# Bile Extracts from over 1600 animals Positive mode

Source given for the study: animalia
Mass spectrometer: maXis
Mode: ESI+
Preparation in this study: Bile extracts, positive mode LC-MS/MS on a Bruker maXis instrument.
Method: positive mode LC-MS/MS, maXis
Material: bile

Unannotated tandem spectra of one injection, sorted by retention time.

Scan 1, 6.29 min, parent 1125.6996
Ion m/z	I(rel)
152.071	16
184.072	43
188.093	13
206.101	15
220.036	11
341.303	57
342.302	13
482.330	12
524.368	25
542.316	12
546.351	16
560.337	90
561.331	30
562.330	10
590.345	16
608.346	30
626.366	31
644.374	100
645.375	23
646.383	10
782.559	14
808.586	10

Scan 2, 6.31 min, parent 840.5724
Ion m/z	I(rel)
104.108	4
146.982	36
184.075	19
341.242	2
341.302	25
342.302	4
459.249	4
485.265	3
487.278	72
488.281	16
489.288	3
518.315	3
544.336	3
546.351	100
547.357	21
548.355	5

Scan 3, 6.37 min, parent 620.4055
Ion m/z	I(rel)
127.033	9
135.081	8
177.047	12
178.054	14
184.073	100
185.076	6
186.074	6
219.092	10
261.104	36
262.112	6
393.972	7
477.991	11
517.341	43
518.348	18
533.329	7
540.006	23
558.018	9
576.301	5
576.420	65
577.423	27
578.420	10
620.402	8

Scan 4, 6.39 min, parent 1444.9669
Ion m/z	I(rel)
341.301	3
464.311	5
482.322	100
483.327	23
484.328	5
524.373	6
525.375	2
963.639	13
964.649	5

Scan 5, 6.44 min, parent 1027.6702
Ion m/z	I(rel)
104.106	25
184.073	25
341.305	4
487.189	3
487.276	32
488.278	9
489.278	3
504.305	4
506.356	3
524.250	2
524.369	41
525.377	9
526.370	2
544.341	4
546.352	100
547.355	32
548.300	3
548.350	4

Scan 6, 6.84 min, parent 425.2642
Ion m/z	I(rel)
124.997	21
130.047	7
145.092	5
156.068	7
166.073	8
167.125	6
184.074	92
185.077	12
186.078	6
187.146	8
202.133	5
240.100	7
247.075	8
269.119	6
276.281	5
281.132	10
330.240	7
347.308	7
351.181	6
365.195	7
387.203	8
425.266	100

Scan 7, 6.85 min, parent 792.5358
Ion m/z	I(rel)
109.102	3
173.117	3
184.072	100
185.075	10
186.077	3
229.144	2
265.251	5
277.216	8
339.287	6
351.252	3
401.267	5
413.262	10
414.263	2
493.387	34
494.394	11
533.416	12
534.418	5
615.495	18
616.391	3
616.502	7
633.505	11
634.506	5

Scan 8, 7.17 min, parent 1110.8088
Ion m/z	I(rel)
146.981	11
577.520	4
599.500	12
600.502	5
723.494	27
724.495	12
725.495	3
782.566	100
783.569	49
784.571	11
808.579	3

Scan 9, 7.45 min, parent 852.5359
Ion m/z	I(rel)
125.001	2
146.983	4
184.073	100
185.076	8
341.304	2
667.453	8
668.453	3
669.467	11
670.475	5
671.483	5
672.491	2
673.498	3
723.482	3
782.563	6
783.565	3
791.443	5
793.460	10
794.473	4
795.478	6
797.505	2
850.510	3
852.536	5

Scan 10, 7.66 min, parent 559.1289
Ion m/z	I(rel)
102.053	3
184.073	15
191.030	3
223.063	10
224.061	3
225.045	7
226.049	6
227.016	4
227.042	5
287.000	5
299.059	3
300.063	3
301.050	3
302.059	4
350.742	3
355.061	3
357.067	6
358.061	4
360.246	3
375.070	4
556.337	3
559.129	100

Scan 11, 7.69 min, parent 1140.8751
Ion m/z	I(rel)
146.981	9
184.074	3
577.511	3
599.498	10
600.507	4
723.493	25
724.494	9
725.505	2
782.566	100
783.571	44
784.472	2
784.574	10
785.585	2

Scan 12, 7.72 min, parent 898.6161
Ion m/z	I(rel)
146.980	3
184.073	100
185.074	6
455.350	3
463.289	4
573.481	6
574.495	10
711.473	2
713.525	14
714.529	7
715.548	56
716.395	2
716.552	22
717.552	9
837.525	10
838.547	5
839.540	35
840.439	4
840.537	18
841.548	7
896.586	7
898.611	22

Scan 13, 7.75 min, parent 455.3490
Ion m/z	I(rel)
170.121	2
179.072	4
184.072	12
192.066	5
192.091	2
340.298	3
413.333	2
437.297	5
437.334	13
438.338	5
452.292	2
455.349	100

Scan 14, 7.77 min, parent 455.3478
Ion m/z	I(rel)
121.071	4
175.092	3
184.077	14
220.043	4
232.117	4
246.145	4
281.208	4
309.099	4
313.279	4
322.327	3
437.283	4
437.331	9
438.323	4
438.348	8
453.319	5
455.343	100

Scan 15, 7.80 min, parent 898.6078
Ion m/z	I(rel)
146.983	4
184.073	100
185.072	5
395.315	3
573.481	3
574.490	5
625.406	5
713.531	35
714.508	11
714.535	11
715.427	3
715.543	30
716.545	14
717.547	6
837.508	21
838.521	11
839.539	19
840.550	10
841.550	5
896.499	5
896.570	14
898.601	15

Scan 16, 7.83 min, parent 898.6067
Ion m/z	I(rel)
146.980	6
184.072	100
185.078	4
226.120	3
341.302	3
574.489	3
599.504	2
713.528	22
714.526	8
715.543	19
716.525	5
716.560	5
717.566	2
749.400	3
837.521	11
838.518	6
839.544	18
840.539	7
841.509	3
841.546	3
896.593	7
898.616	11

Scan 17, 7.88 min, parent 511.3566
Ion m/z	I(rel)
125.028	4
144.095	5
151.126	4
184.077	17
228.163	4
228.227	9
231.251	5
256.208	5
256.259	100
257.256	12
264.148	4
283.263	82
284.264	17
285.261	5
311.234	4
311.272	7
312.299	4
451.282	4
472.412	4
509.408	6
511.361	28

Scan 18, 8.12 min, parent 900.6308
Ion m/z	I(rel)
146.981	4
184.072	32
717.563	100
718.565	49
719.572	10
720.571	3
841.557	89
842.561	40
843.557	11
898.607	3
900.630	59

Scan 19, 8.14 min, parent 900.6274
Ion m/z	I(rel)
146.981	4
184.073	30
185.080	2
595.470	3
597.482	4
717.562	100
718.565	38
719.566	11
841.392	4
841.555	72
842.559	35
843.489	3
843.558	11
844.559	3
900.631	52

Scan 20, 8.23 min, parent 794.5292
Ion m/z	I(rel)
146.982	14
184.073	100
185.076	6
186.077	2
611.464	62
612.468	24
613.478	34
614.485	10
615.494	4
735.455	29
736.459	12
737.473	20
738.479	6
739.484	3
780.556	2
794.530	14

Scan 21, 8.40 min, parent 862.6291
Ion m/z	I(rel)
146.984	4
184.072	31
185.072	3
252.263	7
256.260	3
264.268	100
265.267	22
266.273	4
282.278	21
283.285	5
490.494	7
502.493	8
503.500	4
520.508	37
521.511	14
611.459	4
681.509	15
682.507	6
794.534	3
805.492	8
806.499	5
844.605	5

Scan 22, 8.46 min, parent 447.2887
Ion m/z	I(rel)
107.087	3
109.074	3
110.977	3
111.002	4
111.025	88
113.024	10
127.058	46
128.058	6
149.033	3
164.074	14
165.092	3
169.068	24
191.051	14
193.038	3
215.180	3
310.319	3
445.334	21
447.286	100

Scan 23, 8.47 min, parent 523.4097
Ion m/z	I(rel)
104.104	2
184.072	19
185.081	2
186.079	2
226.100	1
393.193	1
505.403	11
506.386	2
507.402	2
521.379	2
523.411	100

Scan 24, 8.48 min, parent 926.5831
Ion m/z	I(rel)
123.119	8
146.979	8
152.072	7
184.072	26
188.090	16
206.098	6
220.037	16
263.238	6
268.055	7
290.043	15
304.076	7
308.051	8
326.060	47
337.270	19
339.281	6
621.484	7
623.502	100
624.505	50
625.507	13
741.571	7
742.556	6
924.562	11

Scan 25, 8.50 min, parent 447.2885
Ion m/z	I(rel)
107.092	7
111.001	12
111.025	100
112.030	9
113.019	19
125.046	8
127.057	55
128.056	6
129.056	6
141.055	7
151.058	7
164.042	10
164.066	6
169.069	17
171.068	6
191.006	6
191.044	10
231.128	6
426.408	8
445.262	10
445.337	8
447.284	74

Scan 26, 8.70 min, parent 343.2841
Ion m/z	I(rel)
96.080	4
124.993	3
149.130	4
184.073	100
185.077	3
191.118	3
256.266	5
264.221	6
264.266	34
265.246	4
265.271	10
283.263	3

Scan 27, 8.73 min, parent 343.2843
Ion m/z	I(rel)
95.087	4
111.080	3
125.000	7
138.127	3
184.015	3
184.073	100
185.078	8
256.240	3
264.222	6
264.268	41
265.277	7
266.277	4
340.312	3
340.351	10
341.361	19

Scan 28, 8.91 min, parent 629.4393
Ion m/z	I(rel)
233.069	6
247.127	17
248.130	6
263.070	14
263.124	79
264.132	16
265.133	9
266.184	6
293.204	30
355.181	20
373.144	20
373.198	100
374.195	17
375.201	9
387.286	27
431.314	7
437.291	12
611.376	6
611.438	15
626.470	8
627.417	22
629.431	79

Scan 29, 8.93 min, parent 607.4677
Ion m/z	I(rel)
107.082	2
118.077	1
165.087	3
184.070	2
200.934	1
215.098	2
249.144	1
264.271	4
265.276	2
279.151	2
283.254	2
300.162	1
324.312	1
327.155	2
327.227	6
329.210	1
337.167	1
366.193	2
589.445	3
604.359	2
605.443	5
607.469	100

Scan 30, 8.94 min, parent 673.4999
Ion m/z	I(rel)
221.110	18
222.110	6
235.098	7
265.261	6
277.145	15
375.213	14
377.213	6
415.242	9
416.222	5
417.261	36
418.266	14
473.370	9
475.372	6
533.347	8
533.385	8
585.422	10
655.507	6
657.524	9
671.427	11
671.484	16
671.551	6
673.498	100

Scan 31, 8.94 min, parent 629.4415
Ion m/z	I(rel)
179.103	4
191.104	4
203.110	4
221.115	5
263.127	9
264.135	4
293.208	4
319.224	7
355.187	14
373.102	4
373.197	100
374.149	6
374.200	17
375.208	6
437.276	5
611.393	4
611.433	7
612.426	5
626.475	3
627.318	4
627.408	8
629.447	57

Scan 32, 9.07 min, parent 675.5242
Ion m/z	I(rel)
123.091	2
128.073	2
145.098	2
147.116	3
184.071	4
221.119	4
335.214	7
356.190	2
358.281	3
375.215	6
379.219	2
417.247	5
418.245	3
473.355	3
655.460	3
657.410	2
657.507	15
658.476	2
671.481	2
673.488	27
673.508	28
675.525	100

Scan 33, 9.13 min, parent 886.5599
Ion m/z	I(rel)
119.086	3
122.058	3
146.978	3
166.083	16
184.070	4
188.092	4
222.014	3
246.052	6
264.004	9
264.060	100
265.063	8
266.069	4
279.268	6
415.206	3
583.501	3
623.474	3
623.509	3
645.486	11
646.484	8
743.458	5
744.452	3
886.573	5

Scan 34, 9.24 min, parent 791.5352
Ion m/z	I(rel)
95.084	6
119.084	5
121.103	4
133.103	4
145.100	4
159.116	4
164.008	6
184.073	93
185.075	7
201.162	4
265.250	6
308.294	7
339.288	8
354.279	7
385.270	6
624.509	4
646.484	8
647.490	4
649.516	100
650.521	60
651.526	16
652.528	3

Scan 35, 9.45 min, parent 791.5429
Ion m/z	I(rel)
105.069	4
109.100	7
120.965	7
131.087	6
145.101	5
146.983	6
164.006	14
184.073	67
185.075	8
247.245	5
265.251	14
339.285	8
354.277	11
385.268	4
624.506	5
625.509	4
646.486	8
647.495	12
649.516	100
650.523	56
651.528	15
744.472	4

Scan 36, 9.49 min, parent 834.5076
Ion m/z	I(rel)
146.982	37
167.982	15
184.073	100
185.076	13
185.992	7
236.028	10
264.060	31
373.200	6
441.233	7
487.225	11
506.268	6
552.233	9
623.503	8
645.483	6
646.489	19
647.489	36
648.487	15
771.476	18
772.494	12
830.574	19
831.563	14
834.504	77

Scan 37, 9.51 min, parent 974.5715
Ion m/z	I(rel)
164.008	8
184.075	14
206.020	21
228.096	8
290.038	40
308.046	24
325.981	10
326.063	100
550.290	9
651.549	9
673.505	12
808.491	9
812.522	37
813.515	22
834.494	9
835.495	12
836.517	9
854.536	42
855.503	15
855.538	18
971.667	15
974.566	94

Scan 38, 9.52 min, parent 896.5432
Ion m/z	I(rel)
146.983	39
164.988	8
290.045	7
326.050	18
507.239	7
623.497	8
623.518	10
645.360	8
645.491	87
646.489	43
647.498	8
769.420	13
769.484	40
770.499	33
828.349	9
828.443	17
828.551	100
829.563	42
830.564	13
834.516	13
894.712	10
894.758	11

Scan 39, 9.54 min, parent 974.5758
Ion m/z	I(rel)
164.003	9
206.019	27
290.042	61
308.046	13
326.060	100
673.517	16
690.319	11
771.484	12
812.452	17
812.523	34
813.530	42
814.540	10
834.527	19
835.518	16
854.526	51
855.550	22
884.539	12
938.551	9
939.559	9
970.669	9
971.690	19
974.574	90

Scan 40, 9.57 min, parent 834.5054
Ion m/z	I(rel)
146.983	46
167.981	22
184.074	100
185.077	15
185.990	7
236.032	12
243.067	8
264.060	20
327.225	12
373.214	11
461.215	10
487.226	9
552.244	14
625.517	10
646.485	21
647.496	27
648.495	10
771.478	16
772.505	12
830.571	17
831.556	11
834.507	76

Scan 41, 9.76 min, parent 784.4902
Ion m/z	I(rel)
120.966	13
124.999	3
146.981	14
164.009	36
167.976	3
184.073	100
185.078	10
339.289	3
415.217	3
463.222	5
577.522	5
599.496	5
623.507	8
625.510	7
645.485	20
646.488	8
647.500	34
723.493	4
743.458	9
745.475	10
782.557	6
784.488	17

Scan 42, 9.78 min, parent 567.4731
Ion m/z	I(rel)
107.083	3
147.116	2
243.164	4
244.184	2
279.230	5
284.296	5
311.232	100
311.285	3
312.198	5
312.236	21
312.289	3
312.324	3
567.470	31

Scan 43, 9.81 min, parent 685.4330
Ion m/z	I(rel)
685.433	100

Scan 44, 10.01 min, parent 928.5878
Ion m/z	I(rel)
164.005	12
188.091	9
203.174	5
206.019	18
206.100	4
220.037	12
290.039	51
304.081	5
308.047	19
326.058	100
327.063	13
341.303	17
603.538	8
625.515	8
626.497	4
627.532	55
628.529	11
629.543	6
723.486	10
724.480	4
766.538	4
928.576	21

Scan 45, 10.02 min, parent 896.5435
Ion m/z	I(rel)
119.086	7
146.980	44
184.077	16
298.162	7
513.241	6
623.513	11
624.513	11
645.349	8
645.405	14
645.482	100
646.490	36
647.493	10
769.376	8
769.482	58
770.483	31
771.472	14
828.415	8
828.552	85
829.556	46
830.556	13
894.680	10
894.746	8

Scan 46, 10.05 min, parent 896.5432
Ion m/z	I(rel)
146.981	60
161.121	7
164.991	8
184.065	15
298.157	10
623.502	22
645.369	8
645.486	100
646.414	8
646.493	34
647.508	7
769.349	11
769.476	71
770.477	31
771.506	10
772.490	5
828.549	98
829.429	6
829.486	8
829.560	69
830.566	12
894.732	9

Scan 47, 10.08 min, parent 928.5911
Ion m/z	I(rel)
120.968	7
164.009	5
184.076	6
206.022	17
220.037	9
228.089	11
268.056	6
290.037	28
308.047	21
326.058	100
327.061	14
341.301	14
603.540	5
625.523	14
626.530	6
627.429	6
627.532	42
628.535	17
629.544	7
723.497	10
892.576	5
928.587	16

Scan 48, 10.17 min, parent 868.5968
Ion m/z	I(rel)
109.092	6
133.102	7
144.097	35
146.981	28
184.068	16
267.264	11
269.235	7
341.304	56
342.304	9
599.500	18
600.502	7
621.488	22
627.367	6
627.532	100
628.530	49
629.449	7
629.533	10
630.524	9
745.457	18
746.481	7
804.550	66
805.542	9

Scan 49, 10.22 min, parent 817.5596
Ion m/z	I(rel)
146.983	8
184.072	100
185.075	7
599.516	3
621.480	6
645.416	3
645.490	13
646.470	5
745.483	7
746.473	4
752.515	3
769.390	3
769.473	11
770.484	8
804.453	3
804.554	18
805.567	7
806.565	13
807.527	3
807.575	5
808.602	3
814.544	3

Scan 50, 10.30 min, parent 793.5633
Ion m/z	I(rel)
146.980	12
164.009	3
184.073	100
185.079	6
621.493	6
648.514	4
649.437	4
649.524	16
650.521	9
651.526	13
719.461	4
731.472	6
745.431	3
745.480	5
746.477	6
747.471	4
778.537	6
782.576	6
783.565	3
789.534	6
790.529	8
791.535	5

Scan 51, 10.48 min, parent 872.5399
Ion m/z	I(rel)
146.982	66
164.990	9
184.071	7
313.266	4
465.226	6
489.245	4
599.501	21
600.502	7
621.486	73
622.486	32
623.486	5
745.480	53
746.487	28
747.493	7
804.377	4
804.551	100
805.422	7
805.550	43
806.509	6
806.566	13
807.547	5
807.570	5

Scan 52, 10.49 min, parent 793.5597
Ion m/z	I(rel)
146.982	9
164.008	3
184.073	100
185.076	8
621.482	7
622.490	2
649.518	8
650.518	4
651.523	5
652.542	2
737.484	3
745.477	7
746.478	5
778.542	4
779.541	3
782.570	11
783.570	6
784.571	2
790.534	5
791.539	2

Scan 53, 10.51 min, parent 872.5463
Ion m/z	I(rel)
146.983	72
164.995	4
184.075	10
313.275	7
599.505	16
600.481	4
600.520	9
621.366	6
621.491	82
622.380	5
622.423	9
622.490	37
623.492	7
629.554	4
745.373	11
745.483	68
746.489	31
747.460	7
804.554	100
805.401	4
805.560	34
806.567	15

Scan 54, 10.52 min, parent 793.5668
Ion m/z	I(rel)
146.982	8
164.011	3
184.074	100
185.078	6
609.490	3
621.493	9
622.500	4
649.520	5
650.516	5
651.538	5
652.544	3
719.462	3
745.486	11
746.493	5
747.492	2
778.535	5
779.546	3
782.577	15
783.573	6
784.585	2
789.525	3
790.540	4

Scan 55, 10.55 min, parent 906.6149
Ion m/z	I(rel)
95.079	7
109.101	4
137.140	4
151.156	4
152.071	11
170.094	3
184.070	7
185.071	4
188.093	8
206.095	6
220.023	3
220.047	8
263.234	7
267.262	4
268.055	4
304.086	4
603.535	100
604.430	6
604.548	31
605.507	7
605.555	8
822.561	5

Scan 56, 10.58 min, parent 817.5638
Ion m/z	I(rel)
146.983	12
184.073	100
185.078	10
621.495	11
622.492	6
645.436	7
645.482	15
646.491	6
647.497	5
745.482	22
746.486	9
769.485	16
770.495	5
771.494	9
804.493	9
804.555	32
805.500	9
805.551	9
806.576	9
807.566	6
814.538	5
815.534	8

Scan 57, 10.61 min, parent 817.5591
Ion m/z	I(rel)
146.982	24
184.074	100
185.070	10
313.263	6
621.482	14
622.498	11
645.488	18
646.397	7
646.494	6
647.508	9
648.521	6
745.474	19
746.441	9
746.495	12
769.479	17
771.486	12
772.512	6
804.557	47
805.539	15
806.565	14
814.538	8
815.549	10

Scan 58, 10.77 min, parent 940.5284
Ion m/z	I(rel)
146.979	27
164.004	8
206.020	17
290.034	13
326.058	28
489.237	11
599.507	15
600.490	9
621.404	10
621.478	52
622.476	20
623.489	15
745.382	11
745.479	78
746.365	9
746.413	13
746.496	13
747.462	10
804.552	100
805.478	11
805.558	58
806.494	9

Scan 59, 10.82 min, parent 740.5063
Ion m/z	I(rel)
120.968	4
133.103	7
164.008	15
184.072	100
203.181	8
239.234	6
263.231	7
265.256	4
306.276	7
313.269	23
314.276	5
361.284	4
575.471	6
597.473	7
598.493	4
599.496	33
600.494	9
601.512	45
602.520	14
695.461	4
696.452	3
738.515	4

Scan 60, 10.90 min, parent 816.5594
Ion m/z	I(rel)
146.981	22
184.073	100
185.077	7
621.483	29
622.476	9
645.493	11
647.496	17
648.503	9
745.482	35
746.378	6
746.485	12
755.461	10
769.484	10
770.486	7
771.487	13
772.488	8
804.569	50
805.467	7
805.561	41
806.546	11
808.573	8
814.546	10
